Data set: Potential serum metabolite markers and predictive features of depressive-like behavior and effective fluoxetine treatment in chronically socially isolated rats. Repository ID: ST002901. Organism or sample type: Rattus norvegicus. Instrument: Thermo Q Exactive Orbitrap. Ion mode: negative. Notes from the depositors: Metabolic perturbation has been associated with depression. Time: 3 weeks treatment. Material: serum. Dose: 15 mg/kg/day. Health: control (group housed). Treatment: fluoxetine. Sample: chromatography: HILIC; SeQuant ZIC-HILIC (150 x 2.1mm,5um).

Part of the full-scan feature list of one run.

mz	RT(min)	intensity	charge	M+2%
196.922	22.36	2.2e4	-	-
102.935	22.36	1.5e4	-	-
157.052	22.36	1.4e4	-	-
192.946	22.36	9.9e3	-	-
89.034	22.41	3.9e4	-	-
89.018	22.41	3.3e4	-	-
89.022	22.47	2.4e5	-	-
89.047	22.47	5.3e4	-	-
61.988	22.52	5.1e5	-	-
120.903	22.58	7.4e4	-	-
95.026	22.58	1.2e4	-	-
128.934	22.64	2.8e5	-	-
116.908	22.64	2.4e5	-	-
118.905	22.64	2.3e5	-	-
101.025	22.64	1.7e5	-	-
117.057	22.64	9.2e4	-	-
132.869	22.69	4.4e5	-	-
103.041	22.69	3.7e5	-	-
129.057	22.69	3.1e5	-	-
136.864	22.69	1.4e5	-	-
145.052	22.69	4.4e4	-	-
188.057	22.69	1.6e4	-	-
91.029	22.75	1.9e5	-	-
193.927	22.75	1.5e4	-	-
61.988	22.80	4.9e5	-	-
89.003	22.80	4.7e4	-	-
112.983	22.80	1.1e4	-	-
141.914	22.91	3.2e4	-	-
160.955	22.91	3.2e4	-	-
199.887	22.91	3.0e4	-	-
470.854	22.91	1.3e4	-	-
168.876	22.91	1.3e4	-	-
123.903	22.91	1.1e4	-	-
87.926	22.91	1.0e4	-	-
116.966	22.91	1.0e4	-	-
251.945	22.91	9.7e3	-	-
308.863	22.91	9.5e3	-	-
616.785	22.91	8.6e3	-	-
268.952	22.91	8.6e3	-	-
102.950	22.97	2.6e5	1	-
188.950	22.97	1.9e5	1	-
188.934	22.97	1.7e5	1	11
126.882	22.97	1.7e5	-	-
170.872	22.97	1.4e5	-	-
336.859	22.97	1.2e5	1	-
144.960	22.97	1.2e5	1	-
128.879	22.97	1.1e5	-	-
197.890	22.97	1.0e5	-	-
115.041	22.97	9.1e4	-	-
172.869	22.97	8.8e4	-	-
180.900	22.97	7.1e4	-	-
144.944	22.97	7.0e4	-	-
204.945	22.97	6.7e4	1	-
334.879	22.97	5.7e4	-	-
123.948	22.97	5.6e4	-	-
258.916	22.97	5.4e4	-	-
214.881	22.97	5.1e4	-	-
241.916	22.97	4.9e4	-	-
386.841	22.97	3.9e4	-	-
191.929	22.97	3.9e4	-	-
207.919	22.97	3.5e4	-	-
89.033	22.97	3.4e4	-	-
234.955	22.97	3.2e4	-	-
136.911	22.97	2.8e4	-	-
89.004	22.97	2.8e4	-	-
240.911	22.97	2.7e4	-	-
224.909	22.97	2.6e4	-	-
147.940	22.97	2.5e4	-	-
143.866	22.97	2.5e4	-	-
182.897	22.97	2.5e4	-	-
402.867	22.97	2.3e4	-	-
153.901	22.97	2.2e4	-	-
340.836	22.97	2.1e4	-	-
103.921	22.97	2.0e4	-	-
206.973	22.97	1.9e4	-	-
193.878	22.97	1.9e4	-	-
129.961	22.97	1.9e4	-	-
130.876	22.97	1.8e4	-	-
324.850	22.97	1.8e4	-	-
100.954	22.97	1.7e4	-	-
216.877	22.97	1.7e4	-	-
482.789	22.97	1.7e4	-	-
332.900	22.97	1.6e4	-	-
185.866	22.97	1.5e4	-	-
404.846	22.97	1.5e4	-	-
243.913	22.97	1.5e4	-	-
186.955	22.97	1.4e4	-	-
376.812	22.97	1.4e4	-	-
430.867	22.97	1.4e4	-	-
408.823	22.97	1.3e4	-	-
224.926	22.97	1.2e4	-	-
472.834	22.97	1.2e4	-	-
174.866	22.97	1.2e4	-	-
104.929	22.97	1.1e4	-	-
143.911	22.97	1.1e4	-	-
326.830	22.97	1.1e4	-	-
268.935	22.97	1.1e4	-	-
127.871	22.97	1.1e4	-	-
163.930	22.97	1.0e4	-	-
186.898	22.97	1.0e4	-	-
138.908	22.97	9.3e3	-	-
254.806	22.97	9.3e3	-	-
480.809	22.97	8.6e3	-	-
191.856	23.02	2.5e4	-	-
122.896	23.02	2.2e4	-	-
334.863	23.02	1.7e4	-	-
125.874	23.02	1.7e4	-	-
190.922	23.02	1.7e4	-	-
205.940	23.02	1.7e4	-	-
124.887	23.02	1.5e4	-	-
112.991	23.02	1.2e4	-	-
106.945	23.02	9.3e3	-	-
89.048	23.08	3.9e4	-	-
98.908	23.08	1.6e4	-	-
239.901	23.14	1.0e4	-	-
394.890	23.14	8.9e3	-	-
105.937	23.14	8.6e3	-	-
129.057	23.19	3.3e5	-	-
134.866	23.19	3.1e5	-	-
178.921	23.19	2.5e5	1	31
187.862	23.19	2.3e5	-	-
214.898	23.19	8.0e4	-	-
159.880	23.19	7.7e4	-	-
216.894	23.19	4.8e4	-	-
141.869	23.19	4.3e4	-	-
138.861	23.19	2.4e4	-	-
324.924	23.19	2.1e4	-	-
256.937	23.19	1.9e4	-	-
176.926	23.19	1.7e4	-	-
326.903	23.19	1.7e4	-	-
210.868	23.19	1.4e4	-	-
346.968	23.19	1.1e4	-	-
368.950	23.19	1.0e4	-	-
400.887	23.19	9.9e3	-	-
218.891	23.19	8.6e3	-	-
212.882	23.19	8.4e3	-	-
75.009	23.24	3.2e5	-	-
101.025	23.24	1.8e5	-	-
92.976	23.24	6.9e4	-	-
232.976	23.24	2.9e4	-	-
171.104	23.24	1.5e4	-	-
302.942	23.24	1.5e4	-	-
300.963	23.24	1.2e4	-	-
237.904	23.24	9.9e3	-	-
126.937	23.30	4.2e5	-	-
118.905	23.30	2.4e5	-	-
166.834	23.30	2.6e4	-	-
61.988	23.36	4.9e5	-	-
128.934	23.36	2.6e5	-	-
116.908	23.36	2.4e5	-	-
185.846	23.36	4.2e4	-	-
163.841	23.36	1.7e4	-	-
229.953	23.36	1.2e4	-	-
141.057	23.36	1.0e4	-	-
94.005	23.36	9.6e3	-	-
122.026	23.41	1.1e5	-	-
203.937	23.41	2.2e4	-	-
197.023	23.41	9.8e3	-	-
304.025	23.41	9.2e3	-	-
152.036	23.52	8.5e3	-	-
61.988	23.58	4.5e5	-	-
129.057	23.58	3.2e5	-	-
128.934	23.58	2.6e5	-	-
89.042	23.58	1.1e4	-	-
89.003	23.63	5.4e4	-	-
89.035	23.63	3.7e4	-	-
77.016	23.63	1.3e4	-	-
89.015	23.69	3.7e4	-	-
201.039	23.74	8.6e4	1	-
145.052	23.74	4.1e4	-	-
82.946	23.74	2.1e4	-	-
126.937	23.80	4.4e5	-	-
89.047	23.85	5.2e4	-	-
75.009	23.91	3.2e5	-	-
221.013	23.91	9.7e3	-	-
170.945	23.91	8.6e3	-	-
238.950	23.97	1.0e4	-	-
116.908	24.19	2.3e5	-	-
73.971	24.19	8.0e4	-	-
89.003	24.19	5.4e4	-	-
94.973	24.19	2.9e4	-	-
202.919	24.19	2.3e4	-	-
110.944	24.19	1.7e4	-	-
197.836	24.19	1.0e4	-	-
184.858	24.19	8.6e3	-	-
89.022	24.24	2.5e5	-	-
118.905	24.24	2.2e5	-	-
134.876	24.24	3.9e4	-	-
178.866	24.24	3.7e4	-	-
154.934	24.24	3.5e4	-	-
91.001	24.24	2.0e4	-	-
158.930	24.24	1.6e4	-	-
228.884	24.24	1.4e4	-	-
182.860	24.24	1.3e4	-	-
138.870	24.24	1.3e4	-	-
201.849	24.24	1.2e4	-	-
75.009	24.30	3.1e5	-	-
224.889	24.30	7.1e4	1	48
188.912	24.30	5.6e4	1	39
176.827	24.30	4.9e4	-	-
191.843	24.30	4.6e4	-	-
136.873	24.30	4.5e4	-	-
180.863	24.30	3.8e4	-	-
156.931	24.30	2.4e4	-	-
77.016	24.30	1.3e4	-	-
127.941	24.30	1.1e4	-	-
112.941	24.30	9.7e3	-	-
140.869	24.30	9.2e3	-	-
185.013	24.30	8.6e3	-	-
168.837	24.35	5.1e5	-	-
86.000	24.35	1.4e5	-	-
174.830	24.35	1.4e5	-	-
186.915	24.35	6.4e4	-	-
198.923	24.35	6.2e4	-	-
197.853	24.35	6.0e4	1	54
195.856	24.35	5.6e4	-	-
193.840	24.35	5.1e4	-	-
222.892	24.35	5.0e4	-	-
90.020	24.35	4.0e4	-	-
145.052	24.35	3.8e4	-	-
200.920	24.35	3.2e4	-	-
195.838	24.35	2.1e4	-	-
89.014	24.35	1.6e4	-	-
89.043	24.35	1.6e4	-	-
175.829	24.35	1.3e4	-	-
192.908	24.35	1.0e4	-	-
111.010	24.41	9.2e3	-	-
89.047	24.46	5.3e4	-	-
122.900	24.52	1.0e4	-	-
90.027	24.57	1.5e4	-	-
77.016	24.57	1.3e4	-	-
75.009	24.63	3.1e5	-	-
89.034	24.63	4.1e4	-	-
116.908	24.68	2.4e5	-	-
61.988	24.74	4.7e5	-	-
157.873	24.74	8.8e4	-	-
89.003	24.80	5.4e4	-	-
159.871	24.80	2.6e4	-	-
77.016	24.85	1.1e4	-	-
129.057	24.91	3.1e5	-	-
128.934	24.91	2.8e5	-	-
118.905	24.91	2.4e5	-	-
120.903	24.91	7.2e4	-	-
71.014	24.91	5.7e4	-	-
145.052	24.91	4.4e4	-	-
86.000	24.96	1.6e5	-	-
189.932	24.96	8.2e4	-	-
145.943	24.96	3.3e4	-	-
89.003	25.18	3.2e4	-	-
61.988	25.24	5.2e5	-	-
185.846	25.24	4.3e4	-	-
89.035	25.24	2.7e4	-	-
82.946	25.24	1.3e4	-	-
187.843	25.29	8.6e3	-	-
89.016	25.40	3.2e4	-	-
61.988	25.46	5.0e5	-	-
164.837	25.46	3.1e5	-	-
103.041	25.46	2.6e5	-	-
183.849	25.46	6.9e4	-	-
129.021	25.46	1.9e4	-	-
126.937	25.52	3.5e5	-	-
61.988	25.63	5.3e5	-	-
75.009	25.63	2.8e5	-	-
180.925	25.63	9.3e3	-	-
87.021	25.63	8.6e3	-	-
128.934	25.69	1.9e5	-	-
89.016	25.69	2.6e4	-	-
86.000	25.74	1.9e5	-	-
224.909	25.74	8.8e3	-	-
89.048	25.80	4.3e4	-	-
210.868	25.91	1.8e4	-	-
146.940	25.96	2.3e5	-	-
89.004	25.96	2.2e4	-	-
115.041	26.02	5.8e4	-	-
89.034	26.02	2.5e4	-	-
89.002	26.08	3.9e4	-	-
129.021	26.24	1.9e4	-	-
212.865	26.24	8.7e3	-	-
77.016	26.30	9.7e3	-	-
126.937	26.36	2.8e5	-	-
116.908	26.36	1.2e5	-	-
120.903	26.36	4.7e4	-	-
129.057	26.41	2.3e5	-	-
292.987	26.41	1.4e4	-	-
112.991	26.41	9.6e3	-	-
171.948	26.58	1.5e4	-	-
128.934	26.64	1.8e5	-	-
172.959	26.64	1.2e4	-	-
208.935	26.64	1.2e4	-	-
269.025	26.64	1.1e4	-	-
92.035	26.69	5.5e5	-	-
126.937	26.69	2.5e5	-	-
103.041	26.69	2.3e5	-	-
86.000	26.69	2.3e5	-	-
89.047	26.69	3.9e4	-	-
66.010	26.75	7.3e4	1	-
146.984	26.75	4.8e4	-	-
235.954	26.75	1.3e4	-	-
89.048	26.80	2.4e4	-	-
148.981	26.80	1.6e4	-	-
89.008	26.80	9.5e3	-	-
160.836	26.80	8.9e3	-	-
89.015	26.86	2.3e4	-	-
160.838	26.86	1.6e4	-	-
75.009	26.91	2.3e5	-	-
89.043	26.97	8.8e3	-	-
89.003	27.03	3.6e4	-	-
149.998	27.08	8.6e3	-	-
128.934	27.14	1.6e5	-	-
164.837	27.19	5.2e5	1	-
159.880	27.19	2.3e5	-	-
132.869	27.19	2.3e5	-	-
89.048	27.19	3.7e4	-	-
230.997	27.19	1.6e4	-	-
157.884	27.19	1.5e4	-	-
142.870	27.19	8.5e3	-	-
161.877	27.25	1.5e5	-	-
158.848	27.25	1.1e5	-	-
163.874	27.25	2.6e4	-	-
190.859	27.25	1.8e4	-	-
185.866	27.31	6.8e4	-	-
137.026	27.31	3.7e4	-	-
128.961	27.31	2.8e4	-	-
89.035	27.31	2.2e4	-	-
160.851	27.31	9.7e3	-	-
129.057	27.42	1.9e5	-	-
166.834	27.42	5.6e4	-	-
160.838	27.47	8.9e3	-	-
141.869	27.58	3.5e5	-	-
89.033	27.58	2.3e4	-	-
162.833	27.58	1.1e4	-	-
187.872	27.58	8.6e3	-	-
163.841	27.64	4.2e4	-	-
168.888	27.64	2.0e4	-	-
92.035	27.70	4.5e5	-	-
86.000	27.70	2.6e5	-	-
214.881	27.70	2.1e5	-	-
143.866	27.70	2.0e5	-	-
191.856	27.70	1.2e5	-	-
83.026	27.70	9.9e4	-	-
89.035	27.70	2.0e4	-	-
315.833	27.70	1.3e4	-	-
162.848	27.70	1.1e4	-	-
160.851	27.70	9.8e3	-	-
61.988	27.75	5.2e5	-	-
89.016	27.81	1.9e4	-	-
89.014	27.81	1.4e4	-	-
317.830	27.81	8.7e3	-	-
188.862	27.87	2.8e4	-	-
89.034	27.87	2.4e4	-	-
186.865	27.92	1.0e4	-	-
216.877	27.98	6.8e4	-	-
126.021	27.98	2.9e4	-	-
122.896	28.03	8.3e4	-	-
137.026	28.03	3.6e4	-	-
113.001	28.03	3.2e4	-	-
89.047	28.03	3.2e4	-	-
124.892	28.03	2.6e4	-	-
241.899	28.03	2.1e4	-	-
212.885	28.03	1.3e4	-	-
128.934	28.09	1.7e5	-	-
66.010	28.09	8.6e4	-	-
145.863	28.09	3.4e4	-	-
180.880	28.09	2.9e4	-	-
207.919	28.09	1.2e4	-	-
257.819	28.14	3.8e5	-	-
141.869	28.14	3.1e5	-	-
259.816	28.14	1.2e5	-	-
178.881	28.14	7.4e4	-	-
219.846	28.14	7.4e4	-	-
71.014	28.14	5.3e4	-	-
221.843	28.14	4.3e4	-	-
163.909	28.14	2.8e4	-	-
256.822	28.14	2.5e4	-	-
139.874	28.14	2.5e4	-	-
186.898	28.14	2.4e4	-	-
205.840	28.14	1.8e4	-	-
137.906	28.14	1.8e4	-	-
183.899	28.14	1.5e4	-	-
207.837	28.14	1.4e4	-	-
165.907	28.14	1.4e4	-	-
240.979	28.14	1.2e4	-	-
201.822	28.14	8.5e3	-	-
258.819	28.20	2.5e4	-	-
255.822	28.31	3.8e5	-	-
125.874	28.31	4.0e4	-	-
243.899	28.31	3.6e4	-	-
89.003	28.31	2.9e4	-	-
253.827	28.31	2.4e4	-	-
224.827	28.31	2.1e4	-	-
222.830	28.31	2.0e4	-	-
261.813	28.31	2.0e4	-	-
86.000	28.37	2.6e5	-	-
116.908	28.37	1.2e5	-	-
89.048	28.37	3.1e4	-	-
213.890	28.37	1.3e4	-	-
127.872	28.48	2.6e4	-	-
323.735	28.48	9.0e3	-	-
129.057	28.54	1.6e5	-	-
118.905	28.54	1.1e5	-	-
